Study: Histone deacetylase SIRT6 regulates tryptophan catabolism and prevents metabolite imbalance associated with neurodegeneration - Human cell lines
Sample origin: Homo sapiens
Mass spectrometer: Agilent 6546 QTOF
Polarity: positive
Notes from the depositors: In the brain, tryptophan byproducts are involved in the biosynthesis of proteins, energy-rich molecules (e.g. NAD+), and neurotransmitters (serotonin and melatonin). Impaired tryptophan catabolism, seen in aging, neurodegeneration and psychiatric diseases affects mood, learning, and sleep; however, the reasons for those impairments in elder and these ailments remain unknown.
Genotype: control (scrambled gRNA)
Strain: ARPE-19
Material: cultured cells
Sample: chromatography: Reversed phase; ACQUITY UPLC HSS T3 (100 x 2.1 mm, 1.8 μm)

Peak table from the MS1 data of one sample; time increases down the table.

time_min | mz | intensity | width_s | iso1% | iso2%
9.48 | 916.000 | 1.9e4 | 28 | - | -
9.48 | 916.172 | 1.9e4 | 26 | - | -
9.48 | 857.129 | 1.9e4 | 55 | - | -
9.48 | 885.499 | 1.8e4 | 31 | - | -
9.48 | 941.341 | 1.7e4 | 10 | - | -
9.48 | 781.588 | 1.7e4 | 33 | - | -
9.48 | 151.035 | 1.7e4 | 203 | - | -
9.48 | 948.820 | 1.7e4 | 44 | - | -
9.50 | 347.103 | 8.5e4 | 5 | - | -
9.50 | 325.121 | 7.2e4 | 5 | - | -
9.50 | 830.251 | 2.1e4 | 40 | - | -
9.50 | 830.283 | 2.1e4 | 38 | - | -
9.50 | 857.065 | 2.1e4 | 45 | - | -
9.50 | 916.034 | 2.0e4 | 26 | - | -
9.50 | 830.346 | 1.9e4 | 35 | - | -
9.50 | 885.700 | 1.9e4 | 44 | - | -
9.50 | 830.220 | 1.8e4 | 43 | - | -
9.50 | 805.242 | 1.8e4 | 39 | - | -
9.50 | 805.275 | 1.7e4 | 24 | - | -
9.50 | 916.137 | 1.7e4 | 40 | - | -
9.52 | 317.193 | 1.3e5 | 5 | - | -
9.52 | 478.107 | 4.7e4 | 6 | - | -
9.52 | 857.098 | 2.3e4 | 39 | - | -
9.54 | 130.122 | 9.9e4 | 5 | - | -
9.54 | 193.120 | 9.2e4 | 4 | - | -
9.54 | 171.138 | 7.8e4 | 4 | - | -
9.54 | 885.666 | 2.0e4 | 50 | - | -
9.54 | 885.633 | 2.0e4 | 38 | - | -
9.54 | 805.184 | 1.8e4 | 30 | - | -
9.54 | 805.062 | 1.6e4 | 13 | - | -
9.56 | 198.862 | 2.0e4 | 48 | - | -
9.58 | 885.598 | 2.0e4 | 33 | - | -
9.58 | 239.125 | 1.6e4 | 8 | - | -
9.60 | 857.161 | 1.8e4 | 48 | - | -
9.60 | 857.003 | 1.8e4 | 11 | - | -
9.62 | 161.096 | 7.2e4 | 5 | - | -
9.64 | 805.844 | 2.0e4 | 29 | - | -
9.64 | 857.032 | 1.9e4 | 46 | - | -
9.66 | 221.114 | 4.2e4 | 10 | - | -
9.68 | 199.130 | 2.1e4 | 6 | - | -
9.70 | 328.193 | 3.6e4 | 9 | 25 | -
9.70 | 837.954 | 1.6e4 | 33 | - | -
9.73 | 325.227 | 3.4e4 | 5 | - | -
9.75 | 246.094 | 3.7e4 | 5 | - | -
9.77 | 171.138 | 1.8e4 | 5 | - | -
9.81 | 252.157 | 7.9e4 | 5 | - | -
9.81 | 230.174 | 5.9e4 | 5 | - | -
9.83 | 402.284 | 3.7e4 | 5 | - | -
9.85 | 447.119 | 8.0e4 | 5 | - | -
9.87 | 279.204 | 7.4e4 | 4 | - | -
9.89 | 307.110 | 2.1e4 | 9 | - | -
9.91 | 202.216 | 8.2e4 | 5 | - | -
9.93 | 319.110 | 3.6e4 | 5 | - | -
9.93 | 326.232 | 2.9e4 | 6 | - | -
9.96 | 566.134 | 1.4e5 | 5 | 33 | -
9.96 | 572.143 | 1.3e5 | 5 | 31 | -
9.96 | 315.264 | 6.8e4 | 5 | - | -
9.96 | 594.124 | 6.1e4 | 5 | - | -
9.96 | 315.177 | 5.6e4 | 8 | - | -
9.96 | 269.136 | 3.9e4 | 8 | - | -
9.96 | 545.205 | 3.8e4 | 5 | - | -
9.96 | 358.258 | 3.4e4 | 11 | - | -
9.96 | 652.083 | 2.6e4 | 5 | - | -
9.98 | 262.237 | 9.0e4 | 5 | - | -
9.98 | 163.075 | 7.2e4 | 5 | - | -
9.98 | 297.166 | 5.5e4 | 6 | - | -
10.00 | 150.091 | 5.0e4 | 5 | - | -
10.00 | 243.156 | 2.8e4 | 6 | - | -
10.04 | 542.252 | 2.0e4 | 11 | - | -
10.04 | 287.182 | 1.6e4 | 10 | - | -
10.06 | 221.114 | 4.5e4 | 11 | - | -
10.06 | 709.195 | 3.9e4 | 5 | - | -
10.08 | 367.131 | 9.0e4 | 5 | - | -
10.12 | 223.141 | 4.5e4 | 6 | - | -
10.12 | 201.159 | 3.0e4 | 5 | - | -
10.19 | 314.232 | 6.3e4 | 5 | - | -
10.21 | 494.140 | 1.3e5 | 5 | - | -
10.21 | 735.148 | 7.3e4 | 5 | - | -
10.21 | 437.027 | 6.1e4 | 6 | 21 | 35
10.21 | 474.166 | 5.6e4 | 6 | - | -
10.21 | 207.543 | 4.9e4 | 5 | - | -
10.21 | 216.529 | 4.4e4 | 5 | - | -
10.21 | 456.179 | 4.1e4 | 5 | - | -
10.21 | 220.068 | 3.3e4 | 5 | - | -
10.21 | 494.986 | 2.9e4 | 6 | - | -
10.21 | 793.107 | 2.7e4 | 5 | - | -
10.21 | 415.046 | 2.2e4 | 6 | - | -
10.21 | 395.043 | 2.0e4 | 5 | - | -
10.21 | 466.199 | 1.9e4 | 8 | - | -
10.21 | 496.983 | 1.8e4 | 5 | - | -
10.23 | 255.156 | 2.0e4 | 8 | - | -
10.27 | 191.104 | 6.8e4 | 20 | 14 | -
10.27 | 237.146 | 2.0e4 | 29 | - | -
10.27 | 169.122 | 1.6e4 | 30 | - | -
10.31 | 709.195 | 4.7e4 | 6 | 35 | -
10.33 | 386.289 | 3.6e4 | 5 | - | -
10.35 | 226.180 | 1.0e5 | 5 | - | -
10.35 | 383.251 | 9.7e4 | 5 | - | -
10.35 | 296.146 | 9.1e4 | 5 | - | -
10.35 | 289.248 | 7.9e4 | 5 | - | -
10.35 | 255.084 | 6.6e4 | 5 | - | -
10.35 | 193.120 | 6.4e4 | 5 | - | -
10.35 | 282.146 | 5.8e4 | 5 | 16 | -
10.35 | 274.164 | 2.2e4 | 5 | - | -
10.35 | 171.138 | 1.8e4 | 8 | - | -
10.37 | 328.247 | 2.0e4 | 6 | - | -
10.37 | 466.199 | 1.6e4 | 5 | - | -
10.39 | 200.237 | 2.0e4 | 6 | - | -
10.39 | 263.161 | 1.9e4 | 11 | - | -
10.41 | 471.183 | 2.4e4 | 5 | - | -
10.44 | 384.273 | 2.6e4 | 6 | - | -
10.52 | 252.193 | 1.0e5 | 5 | - | -
10.52 | 230.211 | 9.3e4 | 5 | - | -
10.52 | 164.107 | 3.0e4 | 5 | - | -
10.52 | 333.126 | 1.9e4 | 13 | - | -
10.54 | 241.104 | 1.6e4 | 5 | - | -
10.56 | 285.130 | 1.2e5 | 6 | - | -
10.58 | 61.007 | 3.2e4 | 310 | - | -
10.60 | 200.164 | 9.7e4 | 6 | - | -
10.60 | 251.161 | 2.1e4 | 14 | - | -
10.62 | 185.164 | 3.4e4 | 5 | - | -
10.64 | 213.146 | 6.2e4 | 6 | - | -
10.64 | 173.164 | 5.3e4 | 6 | - | -
10.67 | 687.214 | 1.4e5 | 6 | 42 | -
10.67 | 327.214 | 1.6e4 | 6 | - | -
10.69 | 235.130 | 8.2e4 | 8 | 17 | -
10.69 | 258.206 | 2.9e4 | 8 | - | -
10.69 | 205.119 | 2.4e4 | 5 | - | -
10.71 | 522.145 | 3.0e4 | 5 | - | -
10.71 | 529.247 | 2.6e4 | 5 | - | -
10.71 | 230.175 | 2.3e4 | 8 | - | -
10.71 | 301.198 | 1.8e4 | 14 | - | -
10.71 | 309.126 | 1.7e4 | 8 | - | -
10.73 | 279.039 | 9.1e4 | 5 | - | -
10.73 | 302.115 | 4.7e4 | 5 | - | -
10.73 | 322.185 | 3.6e4 | 5 | - | -
10.73 | 257.172 | 2.9e4 | 8 | - | -
10.73 | 916.397 | 2.0e4 | 123 | 117 | -
10.75 | 277.128 | 3.3e4 | 5 | - | -
10.75 | 283.115 | 1.6e4 | 9 | - | -
10.77 | 816.718 | 1.9e4 | 55 | 127 | -
10.79 | 191.164 | 1.0e5 | 6 | - | -
10.79 | 59.049 | 2.0e4 | 6 | - | -
10.83 | 457.130 | 1.2e5 | 6 | - | -
10.83 | 230.247 | 9.2e4 | 5 | - | -
10.83 | 386.289 | 4.5e4 | 6 | 24 | -
10.83 | 480.206 | 3.0e4 | 5 | - | -
10.83 | 342.263 | 2.9e4 | 8 | - | -
10.83 | 318.300 | 2.0e4 | 5 | - | -
10.85 | 158.154 | 1.0e5 | 5 | - | -
10.85 | 406.202 | 2.6e4 | 6 | 41 | -
10.85 | 330.263 | 1.6e4 | 8 | - | -
10.87 | 237.157 | 2.0e4 | 6 | - | -
10.87 | 215.175 | 1.8e4 | 5 | - | -
10.92 | 280.188 | 3.9e4 | 5 | - | -
10.92 | 258.206 | 3.4e4 | 5 | - | -
10.92 | 82.026 | 1.7e4 | 351 | - | -
10.92 | 213.109 | 1.6e4 | 6 | - | -
10.94 | 981.002 | 1.7e4 | 71 | - | -
10.96 | 643.224 | 5.1e4 | 8 | 33 | -
10.96 | 118.094 | 3.0e4 | 138 | - | -
10.96 | 665.206 | 1.7e4 | 6 | - | -
10.98 | 365.277 | 7.5e4 | 5 | - | -
10.98 | 265.177 | 1.8e4 | 11 | - | -
11.02 | 302.305 | 6.0e4 | 6 | - | -
11.02 | 346.331 | 3.8e4 | 5 | - | -
11.04 | 261.109 | 5.2e4 | 5 | - | -
11.04 | 255.158 | 2.0e4 | 5 | - | -
11.04 | 151.112 | 1.9e4 | 8 | - | -
11.06 | 257.172 | 3.1e4 | 5 | - | -
11.06 | 313.198 | 2.2e4 | 8 | - | -
11.08 | 669.203 | 4.4e4 | 5 | 39 | -
11.08 | 691.185 | 2.2e4 | 6 | - | -
11.10 | 258.279 | 6.7e4 | 5 | 14 | -
11.10 | 412.305 | 2.5e4 | 6 | - | -
11.13 | 806.940 | 2.1e4 | 117 | - | -
11.13 | 353.229 | 1.9e4 | 6 | - | -
11.15 | 367.068 | 8.0e4 | 5 | 26 | -
11.15 | 230.211 | 4.8e4 | 6 | - | -
11.15 | 167.143 | 4.5e4 | 5 | - | -
11.15 | 389.050 | 2.6e4 | 5 | - | -
11.15 | 223.109 | 2.5e4 | 5 | - | -
11.15 | 202.180 | 2.1e4 | 6 | - | -
11.17 | 233.151 | 2.9e4 | 5 | - | -
11.17 | 193.158 | 2.1e4 | 5 | - | -
11.17 | 316.284 | 2.0e4 | 5 | - | -
11.19 | 388.305 | 1.1e5 | 8 | 27 | -
11.19 | 172.169 | 4.2e4 | 5 | - | -
11.19 | 335.105 | 3.4e4 | 11 | 22 | -
11.19 | 807.442 | 1.7e4 | 112 | 37 | -
11.21 | 205.143 | 7.4e4 | 5 | - | -
11.21 | 368.279 | 1.9e4 | 5 | - | -
11.23 | 980.502 | 1.7e4 | 66 | 74 | -
11.25 | 419.199 | 2.9e4 | 6 | - | -
11.25 | 356.279 | 1.7e4 | 6 | - | -
11.27 | 250.177 | 9.9e4 | 11 | 17 | -
11.27 | 228.195 | 7.8e4 | 11 | 15 | -
11.27 | 61.039 | 6.5e4 | 398 | - | -
11.27 | 214.252 | 4.8e4 | 8 | - | -
11.27 | 931.486 | 3.0e4 | 169 | - | -
